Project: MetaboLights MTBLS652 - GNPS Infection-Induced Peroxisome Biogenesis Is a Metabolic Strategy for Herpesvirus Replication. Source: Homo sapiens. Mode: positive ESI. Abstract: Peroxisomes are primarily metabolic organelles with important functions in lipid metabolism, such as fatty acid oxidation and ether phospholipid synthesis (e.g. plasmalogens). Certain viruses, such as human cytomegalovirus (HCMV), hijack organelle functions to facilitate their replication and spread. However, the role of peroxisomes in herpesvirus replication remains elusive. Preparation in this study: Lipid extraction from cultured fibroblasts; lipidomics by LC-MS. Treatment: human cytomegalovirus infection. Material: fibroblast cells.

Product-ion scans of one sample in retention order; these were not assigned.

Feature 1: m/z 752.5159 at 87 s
m/z,intensità
233.096,1.4
265.029,1.9
277.042,13.3
298.938,1.9
308.970,2.5
321.049,4.7
322.843,1.3
352.842,3.5
364.749,2.3
396.933,2.5
440.945,2.2
603.110,2.7
617.020,2.1
623.010,6.7
647.103,3.1
690.931,4.3
734.583,33.5
735.085,100.0

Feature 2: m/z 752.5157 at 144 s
m/z,intensità
233.045,1.6
235.003,1.3
264.858,2.1
277.035,10.3
303.096,1.5
305.067,1.5
308.890,4.2
320.933,3.9
352.923,2.5
396.825,1.7
408.793,1.2
410.886,1.2
623.140,4.7
647.081,3.9
691.159,3.3
716.489,1.2
734.501,22.6
735.040,100.0

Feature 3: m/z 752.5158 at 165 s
m/z,intensità
264.954,2.7
277.213,6.7
278.963,2.9
343.141,2.6
420.249,3.1
453.465,2.9
471.044,2.6
482.198,2.6
570.044,2.7
617.178,5.4
623.026,10.6
639.615,3.3
661.005,4.6
690.690,3.1
706.975,2.7
714.196,2.6
734.003,15.0
734.915,100.0

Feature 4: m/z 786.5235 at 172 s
m/z,intensità
227.082,35.6
287.028,2.3
378.037,4.4
393.193,2.5
428.962,2.6
487.081,3.5
546.278,2.5
601.252,2.7
622.884,2.6
636.902,3.7
638.954,4.7
689.759,4.7
694.376,3.7
721.819,3.8
739.909,7.5
767.933,13.0
768.864,100.0
769.445,7.3

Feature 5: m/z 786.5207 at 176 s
m/z,intensità
227.095,60.2
303.044,4.2
402.463,3.5
454.505,5.3
530.869,4.8
569.201,4.1
593.865,9.9
616.116,5.1
634.117,3.6
638.951,3.9
662.637,3.6
742.540,5.4
748.153,12.0
750.514,7.3
764.866,8.5
767.882,10.2
768.822,100.0
769.418,45.0

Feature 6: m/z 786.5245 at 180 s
m/z,intensità
227.103,22.8
574.343,6.0
574.879,3.4
581.211,4.7
601.364,3.5
657.208,2.6
659.974,3.2
680.205,3.4
682.614,4.5
705.208,2.7
708.535,4.6
723.422,4.5
739.532,3.4
740.071,8.9
741.377,3.6
767.879,4.4
768.830,100.0
769.460,10.9

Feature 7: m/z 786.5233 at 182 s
m/z,intensità
227.181,35.1
285.028,5.6
335.028,4.4
353.112,4.0
422.380,5.4
454.195,4.8
530.887,4.4
539.958,5.5
557.880,4.5
602.965,5.0
645.217,4.6
651.029,4.3
687.504,6.8
700.959,6.0
739.997,8.1
756.268,10.2
768.125,27.9
768.956,100.0

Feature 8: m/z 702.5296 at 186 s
m/z,intensità
227.143,30.4
359.301,3.1
369.114,2.9
415.950,3.0
448.845,6.4
481.966,3.6
488.196,3.8
503.085,7.9
504.375,2.8
596.431,4.6
609.047,3.4
638.874,3.4
655.806,15.7
666.019,8.5
666.794,3.8
684.055,11.9
684.975,100.0
685.519,4.4

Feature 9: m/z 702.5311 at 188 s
m/z,intensità
227.128,19.6
267.962,5.2
299.963,4.6
330.281,5.7
336.215,4.4
353.013,4.5
411.071,6.6
459.117,6.1
478.875,5.0
503.094,21.7
578.563,6.6
638.730,5.4
640.784,9.6
655.773,9.1
683.575,6.2
684.121,17.3
684.939,100.0
685.595,6.3

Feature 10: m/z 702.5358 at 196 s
m/z,intensità
222.874,5.7
266.883,5.9
296.992,8.7
417.963,6.6
430.771,7.4
440.951,6.1
503.310,12.0
595.963,5.9
614.340,9.0
639.109,8.3
643.170,12.0
656.153,43.7
659.226,6.1
666.111,8.6
666.864,5.7
679.471,5.6
684.394,39.1
685.146,100.0

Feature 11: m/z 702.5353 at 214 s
m/z,intensità
372.695,12.6
415.214,5.4
444.764,21.2
446.874,5.0
461.868,4.6
494.230,6.7
503.211,11.1
609.196,4.8
634.290,5.4
642.984,16.9
644.109,5.4
656.035,25.1
657.797,5.8
666.028,5.3
670.323,9.9
683.964,8.1
684.527,30.9
685.171,100.0

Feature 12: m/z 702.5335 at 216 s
m/z,intensità
353.028,6.5
364.241,9.8
372.844,15.1
457.142,5.6
460.487,11.0
523.980,10.0
554.918,7.7
562.120,6.4
581.284,12.3
609.151,12.2
621.287,7.7
643.043,13.1
655.819,15.9
667.107,10.3
670.474,13.5
684.459,42.7
685.080,100.0
692.044,7.1

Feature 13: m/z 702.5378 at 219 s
m/z,intensità
206.796,7.8
238.959,7.3
370.964,7.8
396.775,7.9
464.915,10.5
503.165,37.4
524.381,8.7
572.071,14.0
584.197,7.3
587.994,17.8
640.450,9.0
641.214,10.8
655.784,42.0
666.094,14.9
682.211,9.9
684.721,100.0
685.298,85.7
692.612,14.2

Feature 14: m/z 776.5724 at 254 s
m/z,intensità
300.798,5.8
355.000,8.6
446.942,6.2
588.234,11.5
639.468,7.0
644.781,7.5
656.115,5.5
659.084,9.1
672.871,6.2
676.910,8.8
701.043,7.8
710.206,6.7
730.076,11.9
734.206,8.6
740.664,9.0
744.080,6.4
758.626,100.0
759.209,56.8

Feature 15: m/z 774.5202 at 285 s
m/z,intensità
255.269,19.5
342.140,100.0
371.095,34.4
502.077,11.7
529.754,29.3
545.900,16.8
614.887,38.8
615.586,14.3
642.108,16.6
642.758,78.1
643.266,43.1
713.182,15.3
727.696,32.1
728.282,17.0
728.962,16.9
731.706,13.0
756.041,28.7
756.646,47.0

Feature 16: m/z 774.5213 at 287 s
m/z,intensità
255.252,14.8
342.062,90.7
370.953,17.6
484.113,30.6
502.087,11.1
529.994,16.2
583.014,10.1
614.757,16.3
615.424,12.4
627.157,10.5
643.013,100.0
667.956,10.0
706.225,21.5
715.205,11.1
727.948,36.0
728.764,14.3
756.089,17.8
756.609,26.8

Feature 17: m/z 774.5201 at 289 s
m/z,intensità
296.792,5.7
337.082,8.0
342.142,100.0
371.015,23.4
432.371,6.8
483.936,11.4
501.937,12.7
529.914,18.3
546.080,6.2
569.871,5.5
580.529,6.7
615.114,16.6
637.214,9.1
643.118,99.7
668.949,5.9
719.757,7.5
753.913,9.1
756.071,54.4

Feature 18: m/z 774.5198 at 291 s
m/z,intensità
341.946,100.0
370.881,25.6
484.034,35.2
509.801,7.2
529.589,12.9
542.950,7.0
570.172,10.4
615.029,29.7
637.916,15.2
642.779,82.6
643.403,18.5
696.293,6.5
706.196,17.5
727.487,17.0
728.034,19.5
729.035,18.5
756.166,43.6
757.950,10.1

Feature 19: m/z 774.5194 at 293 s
m/z,intensità
255.120,11.7
294.078,9.8
342.152,65.2
370.970,10.4
483.900,44.8
498.280,9.9
501.936,13.4
520.266,11.2
615.233,12.0
643.117,100.0
685.367,8.9
712.431,10.4
727.725,31.7
728.423,9.3
729.335,14.9
742.537,8.8
746.068,11.8
756.036,34.4

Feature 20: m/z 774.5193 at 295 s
m/z,intensità
255.250,27.2
342.029,98.9
352.873,17.1
371.038,70.2
466.176,14.0
484.123,13.8
501.963,23.2
524.096,24.2
530.048,18.8
568.198,16.5
589.453,14.1
615.045,33.7
622.072,23.0
642.363,11.4
643.092,100.0
653.283,11.8
728.023,32.5
756.223,91.5

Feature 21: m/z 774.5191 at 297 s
m/z,intensità
341.658,34.0
342.291,86.6
370.762,32.4
384.866,15.6
444.916,14.2
524.334,19.3
615.450,15.3
627.716,13.5
640.916,21.9
642.910,100.0
683.568,18.6
687.535,15.6
717.121,15.2
727.964,16.9
736.109,21.7
738.046,27.4
756.156,68.5
756.672,39.2

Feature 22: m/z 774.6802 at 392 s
m/z,intensità
325.213,16.5
340.789,11.6
341.783,10.6
370.792,15.6
391.296,13.5
405.135,10.4
442.535,15.2
484.791,10.2
562.283,11.4
587.070,24.6
644.542,12.7
697.862,13.7
701.450,12.6
728.218,31.7
737.381,10.6
756.255,100.0
756.867,14.8
764.801,12.2

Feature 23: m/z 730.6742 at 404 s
m/z,intensità
326.042,9.3
368.806,10.2
401.952,16.9
563.903,17.5
571.278,9.3
583.909,11.7
600.264,11.0
639.711,9.2
642.118,11.6
652.226,20.4
655.823,11.4
671.267,30.9
680.856,12.8
684.066,11.6
694.247,14.7
712.075,100.0
712.735,34.6
713.331,9.4

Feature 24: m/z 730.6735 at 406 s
m/z,intensità
257.974,11.2
369.063,12.9
402.110,21.8
403.967,12.8
571.702,20.5
600.717,14.5
613.307,12.9
625.036,11.5
637.125,12.8
644.292,15.4
671.326,27.0
680.442,12.0
683.064,27.6
684.322,28.8
692.280,11.6
699.940,13.8
712.048,100.0
713.139,62.1

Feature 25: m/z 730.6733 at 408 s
m/z,intensità
267.950,14.9
544.662,26.4
563.116,17.0
563.690,16.8
601.780,17.0
628.943,15.9
637.613,17.8
642.942,19.7
652.167,30.2
667.102,27.8
671.371,16.1
679.328,22.8
683.926,34.8
694.126,22.3
697.965,36.3
712.086,100.0
712.649,36.0
720.893,17.2

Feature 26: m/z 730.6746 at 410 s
m/z,intensità
412.296,18.6
414.398,23.7
432.372,16.6
527.301,21.3
544.946,21.0
558.647,46.6
631.774,24.4
649.192,19.4
651.960,71.7
655.874,19.0
686.025,35.6
689.946,16.8
692.284,17.6
693.208,24.0
703.833,31.1
711.919,80.7
712.462,100.0
713.197,38.4

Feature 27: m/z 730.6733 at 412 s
m/z,intensità
416.955,16.3
427.202,38.9
427.831,23.5
599.371,15.3
600.786,37.1
609.945,16.4
650.113,39.9
666.028,25.5
667.108,33.8
684.400,26.8
687.757,25.9
688.787,15.2
691.779,19.0
697.294,18.9
698.133,19.6
699.111,34.5
709.943,19.0
712.168,100.0

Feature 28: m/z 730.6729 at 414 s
m/z,intensità
428.032,36.7
489.944,13.1
545.011,23.9
548.162,13.0
571.409,14.1
583.302,11.5
599.878,16.3
600.580,34.3
608.948,27.6
631.062,16.7
647.233,13.1
648.999,10.3
683.714,19.8
684.476,25.7
699.323,13.7
709.758,35.7
712.104,100.0
712.737,15.6

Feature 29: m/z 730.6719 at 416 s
m/z,intensità
359.117,10.4
369.339,8.9
429.193,9.5
448.382,9.9
503.454,8.3
544.621,11.9
549.869,9.3
568.125,8.4
600.978,25.5
652.132,10.1
667.121,23.8
681.030,9.4
683.926,31.3
709.759,10.4
711.568,14.4
712.146,100.0
712.920,16.3
713.539,11.0

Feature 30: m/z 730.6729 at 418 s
m/z,intensità
316.960,12.1
361.283,12.8
391.997,25.4
562.170,16.3
599.984,24.2
601.130,12.1
652.377,13.2
667.139,15.0
668.668,20.4
673.286,14.5
680.420,29.7
683.726,62.4
692.466,13.2
711.530,18.2
712.128,100.0
712.849,33.9
713.424,16.7
714.877,13.7

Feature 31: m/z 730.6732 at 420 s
m/z,intensità
413.220,12.8
415.081,10.7
416.785,8.2
427.240,17.8
428.327,17.5
438.120,10.6
493.861,10.4
507.373,13.1
544.367,9.6
626.194,8.9
655.553,9.3
671.092,16.9
683.872,95.8
685.166,11.9
696.561,9.1
712.103,100.0
712.657,33.8
713.163,16.5

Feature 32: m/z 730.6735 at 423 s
m/z,intensità
319.276,14.2
413.165,27.1
529.202,19.1
543.453,25.9
545.122,18.3
562.151,32.0
600.474,14.2
601.118,14.5
615.830,31.5
656.543,33.2
660.536,18.2
667.096,21.3
670.074,33.2
671.214,15.3
696.725,55.4
698.826,49.5
712.105,100.0
712.698,40.5

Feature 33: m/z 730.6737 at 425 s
m/z,intensità
254.949,18.2
448.170,19.2
568.221,34.6
571.029,19.4
572.452,22.6
582.207,17.1
583.205,43.9
585.168,25.7
600.780,33.0
665.282,30.9
667.203,22.1
668.744,24.1
671.134,22.1
684.110,14.6
685.025,20.1
701.291,19.5
712.214,100.0
713.360,15.0

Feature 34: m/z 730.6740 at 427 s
m/z,intensità
383.449,8.7
527.207,15.9
544.809,22.1
550.606,10.9
600.256,24.8
600.917,14.4
621.363,12.5
640.197,8.7
646.838,12.1
666.380,12.0
670.408,21.8
671.260,12.4
680.790,27.2
684.046,31.3
685.030,10.6
709.510,15.0
712.101,100.0
712.821,49.5

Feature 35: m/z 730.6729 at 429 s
m/z,intensità
396.665,33.3
399.194,19.7
452.122,14.5
562.040,29.2
563.043,18.3
600.295,24.8
645.837,19.1
651.897,20.8
667.008,48.5
673.378,14.6
673.922,22.1
680.881,16.8
683.668,40.7
684.188,29.2
712.104,100.0
712.830,19.1
713.452,26.5
721.178,38.3

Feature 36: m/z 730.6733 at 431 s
m/z,intensità
317.043,6.4
367.068,9.9
368.922,8.9
489.534,7.0
583.328,10.5
599.707,8.3
609.197,21.0
661.819,12.6
670.933,17.3
673.216,6.4
676.027,10.5
683.545,9.1
684.247,11.2
685.140,9.6
710.088,7.4
712.056,100.0
712.717,29.8
713.342,13.4

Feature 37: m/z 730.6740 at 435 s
m/z,intensità
463.725,8.5
493.040,14.1
527.386,8.5
553.155,14.4
562.278,8.9
563.956,8.3
567.976,9.8
600.479,20.0
605.201,8.0
656.111,9.4
671.264,14.6
673.631,10.4
676.624,15.9
685.175,23.4
701.596,8.0
712.130,100.0
712.923,14.2
713.443,8.6

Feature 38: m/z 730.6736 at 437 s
m/z,intensità
369.058,18.8
414.033,13.2
428.790,17.8
450.483,24.2
544.948,13.3
550.948,17.5
559.264,29.2
586.281,21.1
601.535,11.5
641.012,36.8
644.208,12.4
652.290,15.3
671.109,24.6
682.299,13.1
698.171,23.5
712.036,100.0
712.724,83.2
722.454,18.0

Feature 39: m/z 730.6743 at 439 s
m/z,intensità
426.198,12.5
434.122,13.1
505.525,16.2
567.628,12.5
569.712,11.8
579.165,17.3
594.287,11.5
600.212,16.2
606.617,13.3
629.965,13.7
656.221,26.3
679.498,19.1
680.192,18.9
685.452,11.7
696.886,14.2
711.858,65.9
712.368,100.0
712.984,20.9

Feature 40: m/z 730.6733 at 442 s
m/z,intensità
345.966,7.3
402.051,5.3
416.742,18.9
427.115,5.5
459.956,5.1
481.205,6.3
495.152,15.8
522.121,6.5
563.945,22.5
605.113,6.6
639.123,11.8
656.172,13.7
684.546,7.0
685.948,6.9
694.210,21.4
695.297,8.0
711.993,100.0
713.110,20.5

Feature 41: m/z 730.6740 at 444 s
m/z,intensità
488.796,20.4
503.332,26.3
568.222,20.6
616.325,50.4
625.164,34.6
630.880,16.8
632.085,27.2
647.944,20.7
666.547,76.3
670.907,24.0
680.446,27.1
681.034,24.8
684.055,100.0
684.762,37.6
710.124,37.6
711.904,80.6
712.551,69.1
713.323,33.7

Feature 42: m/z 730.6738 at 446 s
m/z,intensità
399.410,29.2
445.807,43.8
529.461,19.7
562.171,23.4
567.276,17.4
574.278,17.2
600.052,100.0
600.685,23.3
644.617,22.5
656.201,23.3
659.175,24.0
667.150,21.8
683.933,29.0
685.163,68.4
705.301,26.6
709.868,26.5
711.959,95.6
712.545,83.1

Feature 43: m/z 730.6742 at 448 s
m/z,intensità
295.870,10.7
362.299,21.5
401.858,9.0
445.955,6.7
479.281,8.6
547.441,7.1
564.332,9.6
589.138,7.4
600.772,15.6
601.624,7.8
652.365,8.6
662.284,7.9
672.028,9.7
683.945,32.1
711.387,22.4
712.216,100.0
712.994,23.9
719.891,8.3

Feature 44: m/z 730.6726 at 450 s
m/z,intensità
285.281,13.0
406.216,13.1
416.812,38.6
505.121,12.4
555.589,25.2
584.054,14.6
589.384,16.6
623.124,14.6
656.218,13.5
667.075,35.9
684.048,60.4
685.153,32.2
694.152,41.4
696.678,34.4
709.814,43.0
712.310,100.0
714.369,14.6
720.528,17.5

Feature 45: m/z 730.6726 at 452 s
m/z,intensità
353.216,6.2
354.122,5.6
416.928,18.5
570.458,10.4
583.216,7.4
589.216,6.4
626.202,8.3
632.410,12.4
665.157,11.0
680.531,13.0
683.714,8.6
684.238,27.7
694.135,7.0
710.152,10.2
712.019,100.0
712.578,55.3
713.455,14.1
714.135,7.6

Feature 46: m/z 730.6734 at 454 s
m/z,intensità
327.035,17.3
531.641,53.3
559.419,29.2
571.160,49.2
601.203,30.9
609.286,19.0
620.215,17.6
623.279,19.1
667.377,28.3
680.749,32.9
683.454,45.1
684.219,34.6
693.739,35.8
695.140,18.2
706.238,31.4
709.809,27.5
712.186,100.0
712.931,27.7

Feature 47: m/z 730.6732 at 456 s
m/z,intensità
338.972,8.0
381.222,8.6
399.804,10.0
537.302,6.5
546.542,7.0
568.210,10.3
571.051,9.0
622.798,11.7
638.973,7.5
651.959,27.7
671.146,7.9
683.885,30.1
696.964,6.5
698.541,9.8
707.215,8.5
709.628,13.2
712.057,100.0
713.303,8.3

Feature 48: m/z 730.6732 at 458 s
m/z,intensità
462.338,24.3
567.953,19.3
595.297,22.1
597.365,20.0
632.195,17.3
642.051,19.2
651.379,20.3
655.120,21.6
680.093,21.9
683.923,55.8
684.704,31.4
685.323,19.3
693.909,36.6
711.872,89.3
712.436,75.4
713.093,60.9
715.150,100.0
720.982,34.0

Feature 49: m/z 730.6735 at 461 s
m/z,intensità
387.242,16.1
413.379,13.6
443.964,13.4
490.040,11.7
570.952,13.1
589.044,21.5
600.358,15.3
609.551,33.3
613.750,17.7
622.632,12.3
642.160,14.7
673.571,28.8
683.578,22.3
684.170,16.8
685.126,16.3
711.747,89.4
712.362,100.0
726.871,15.8

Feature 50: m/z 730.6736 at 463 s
m/z,intensità
402.119,13.9
431.954,14.1
446.164,23.2
531.865,12.2
573.213,16.5
601.086,19.7
609.130,18.9
613.288,17.5
651.917,33.5
661.648,14.8
666.951,12.3
684.258,16.7
684.785,13.7
711.615,12.0
712.187,100.0
712.838,27.9
713.602,37.0
720.204,15.2

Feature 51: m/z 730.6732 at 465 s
m/z,intensità
413.205,10.2
471.788,9.1
498.453,10.1
535.273,10.2
568.333,26.6
571.024,9.3
571.878,18.9
591.552,10.0
667.040,9.8
671.369,14.6
680.123,9.5
680.781,20.2
684.307,42.4
696.791,13.2
698.303,11.2
712.206,100.0
712.986,17.8
713.510,16.3

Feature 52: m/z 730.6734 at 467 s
m/z,intensità
346.384,16.2
417.863,17.7
581.697,20.3
584.347,81.3
593.800,20.4
600.296,24.0
601.216,26.6
611.446,15.1
617.248,29.0
629.440,22.9
631.087,29.7
649.288,17.9
650.881,24.9
683.978,42.4
694.416,39.9
710.120,15.4
711.865,100.0
712.756,64.2

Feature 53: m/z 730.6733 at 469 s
m/z,intensità
355.057,14.1
363.039,12.6
369.131,11.8
416.800,13.8
480.785,11.8
504.139,33.5
534.609,14.9
545.949,12.4
564.115,26.4
571.381,25.4
599.910,17.6
608.863,13.6
615.793,16.6
680.606,33.9
683.959,45.3
694.030,13.9
711.492,21.7
712.335,100.0

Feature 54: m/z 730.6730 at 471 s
m/z,intensità
281.119,8.8
311.233,16.1
412.489,12.2
428.954,10.0
461.865,8.3
577.048,9.8
600.065,16.4
658.612,9.9
660.945,11.4
671.492,15.3
683.760,19.1
685.044,12.5
696.461,8.2
698.449,8.5
699.707,11.2
711.909,100.0
712.529,70.0
713.138,24.7

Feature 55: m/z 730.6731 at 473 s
m/z,intensità
263.959,7.6
321.669,14.4
390.870,7.5
563.970,8.0
567.920,10.8
599.938,18.1
610.946,7.3
613.968,8.1
631.280,7.9
651.874,7.0
663.111,12.1
683.986,27.9
685.370,8.4
694.286,28.0
710.278,8.1
711.423,10.8
712.204,100.0
712.963,7.5

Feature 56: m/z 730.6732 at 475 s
m/z,intensità
304.199,7.5
414.016,12.7
475.130,8.3
568.056,12.8
570.365,8.4
599.723,12.1
614.392,8.3
620.036,12.1
642.063,9.6
680.156,9.2
684.289,25.8
687.010,13.2
688.165,11.2
694.158,11.1
699.420,12.9
712.016,100.0
712.760,11.7
720.954,8.8

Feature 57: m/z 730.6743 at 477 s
m/z,intensità
259.033,8.0
353.996,10.5
413.297,8.0
420.124,9.4
479.126,10.9
559.348,11.5
562.005,13.8
564.131,9.2
611.206,7.8
670.169,13.8
684.153,28.3
685.203,7.1
686.401,13.5
691.711,10.5
694.437,34.6
712.163,100.0
713.094,20.0
716.053,7.7

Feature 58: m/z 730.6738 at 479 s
m/z,intensità
403.235,15.9
417.038,6.9
562.055,7.1
588.819,12.9
598.528,10.6
614.615,8.0
619.567,18.5
640.958,13.0
667.019,21.3
667.540,9.4
668.376,13.2
683.637,21.3
684.981,12.5
694.149,28.4
698.636,7.4
711.932,100.0
713.268,37.5
720.629,8.1

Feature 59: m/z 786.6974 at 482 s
m/z,intensità
355.169,26.4
358.139,17.7
387.132,70.6
398.323,59.7
398.895,94.4
431.945,18.9
443.969,31.4
468.541,53.4
470.100,26.5
645.315,41.4
687.335,23.8
722.125,18.4
723.113,26.1
740.056,100.0
741.028,58.7
748.047,32.1
767.965,85.7
768.469,60.0

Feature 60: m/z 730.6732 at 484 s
m/z,intensità
245.038,16.7
294.202,17.6
342.887,18.2
389.994,27.7
563.082,34.9
581.791,29.7
651.843,24.5
653.775,18.4
670.930,36.7
680.327,31.2
682.751,31.7
686.452,33.9
687.279,25.7
711.615,25.4
712.221,100.0
712.968,67.1
715.279,19.8
722.456,16.9

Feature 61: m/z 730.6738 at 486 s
m/z,intensità
255.195,10.5
353.224,10.4
354.033,9.6
370.908,11.3
413.451,9.1
414.419,22.3
417.391,10.5
614.886,10.2
652.330,15.9
667.038,9.5
668.798,11.0
680.623,26.7
683.953,27.3
704.952,13.4
711.845,100.0
712.424,62.1
713.205,13.7
714.949,10.1

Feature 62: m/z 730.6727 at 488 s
m/z,intensità
295.204,39.1
367.025,15.1
402.157,20.9
475.296,12.6
617.462,13.8
656.192,14.1
666.289,19.1
667.143,35.1
671.032,11.8
680.109,12.1
684.464,23.7
698.052,12.9
700.217,17.3
712.023,100.0
712.724,72.2
713.778,25.9
716.194,14.2
721.115,34.8

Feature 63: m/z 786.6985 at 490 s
m/z,intensità
369.921,29.8
381.248,31.6
387.362,28.0
398.938,100.0
423.390,25.0
444.279,77.4
525.287,22.2
531.291,19.0
545.601,21.6
643.831,26.9
644.784,18.0
712.053,41.3
740.126,31.5
740.690,58.3
744.205,23.3
767.956,22.4
768.493,86.4
769.046,26.9

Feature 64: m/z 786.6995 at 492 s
m/z,intensità
312.918,27.1
356.135,25.7
398.178,28.9
399.169,46.1
410.373,22.7
444.104,64.1
469.191,62.5
470.126,44.8
600.346,36.3
611.957,22.4
645.348,45.7
711.602,22.5
727.136,70.0
740.134,40.6
741.032,78.2
750.305,40.1
760.782,28.6
768.420,100.0

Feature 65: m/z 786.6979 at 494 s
m/z,intensità
296.130,9.6
311.332,8.8
369.717,22.7
376.134,9.8
387.410,20.6
398.952,37.1
443.906,17.7
469.783,21.4
525.004,10.7
545.946,13.9
568.283,11.2
637.620,15.5
645.236,15.0
712.103,16.5
740.061,48.2
750.203,10.7
768.250,100.0
769.812,18.6

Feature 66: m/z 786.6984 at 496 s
m/z,intensità
367.194,21.7
369.999,24.9
388.092,27.0
397.930,44.0
398.907,88.1
444.124,33.5
468.983,45.9
470.172,77.8
475.369,26.3
545.953,22.6
627.224,58.2
663.403,40.8
686.821,28.5
726.836,35.2
740.166,83.5
741.100,47.7
750.259,79.3
768.380,100.0

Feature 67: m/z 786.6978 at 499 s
m/z,intensità
369.817,22.0
387.081,28.5
388.000,25.4
398.395,39.6
398.960,61.0
413.345,34.2
429.380,18.6
444.185,59.2
469.576,28.4
484.369,17.4
546.102,18.5
590.753,19.6
739.479,19.5
739.986,31.6
740.742,73.6
750.175,34.4
768.233,100.0
778.498,24.8

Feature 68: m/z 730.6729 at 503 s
m/z,intensità
325.136,17.5
416.937,45.9
526.882,10.6
548.333,8.5
566.534,14.8
584.031,11.4
595.101,19.7
612.958,8.5
615.640,15.0
630.467,14.3
642.051,16.5
648.377,9.6
680.861,17.2
683.874,18.4
684.960,15.0
694.138,20.8
712.027,100.0
712.553,64.1

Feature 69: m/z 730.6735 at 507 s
m/z,intensità
284.294,9.3
342.965,9.8
430.865,10.8
476.365,12.0
502.125,7.4
532.050,7.6
544.871,6.9
562.260,13.3
626.537,11.5
630.783,9.9
642.037,7.0
651.036,8.2
656.615,8.8
687.791,9.4
696.695,15.6
697.954,8.5
712.250,100.0
713.215,18.6

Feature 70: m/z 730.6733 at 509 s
m/z,intensità
413.882,8.3
486.210,7.1
561.792,8.7
564.282,8.5
589.256,12.0
643.717,8.5
652.203,11.7
665.889,9.6
684.042,30.6
684.704,14.6
685.293,8.7
686.976,16.5
710.226,9.5
712.112,100.0
712.645,24.7
713.468,11.1
715.974,10.1
721.331,18.8

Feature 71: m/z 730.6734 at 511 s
m/z,intensità
368.754,17.6
390.408,17.9
474.869,10.0
542.792,10.0
562.083,13.5
572.387,9.7
582.024,9.2
602.134,10.1
625.742,18.1
666.954,9.8
685.034,8.5
688.836,9.1
694.305,11.0
695.183,21.1
697.129,9.3
709.966,32.8
712.065,100.0
712.796,18.9

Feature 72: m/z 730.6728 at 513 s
m/z,intensità
339.047,11.3
362.702,11.2
401.948,11.4
413.333,19.2
428.863,11.5
493.862,11.1
523.035,12.8
525.951,13.2
648.383,14.1
649.362,12.0
661.054,13.2
683.876,17.7
684.658,13.0
686.041,12.2
687.385,15.7
693.830,23.0
712.247,100.0
716.460,16.3

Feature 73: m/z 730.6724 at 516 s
m/z,intensità
357.128,20.0
369.039,21.7
401.921,19.3
444.372,20.8
493.298,14.3
550.453,23.4
581.795,64.2
638.077,44.9
642.215,17.5
644.274,19.7
648.632,14.1
680.779,19.6
683.945,27.9
693.785,39.4
695.626,21.5
712.150,100.0
712.878,31.6
714.043,20.4

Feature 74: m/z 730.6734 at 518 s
m/z,intensità
354.166,13.1
401.040,16.9
412.119,10.8
412.844,19.5
416.848,11.9
564.362,10.8
568.077,10.0
599.298,12.4
600.213,14.3
621.616,14.1
647.237,15.5
655.677,10.2
684.016,19.4
687.034,9.4
698.004,25.3
712.136,100.0
712.848,46.0
713.382,11.0
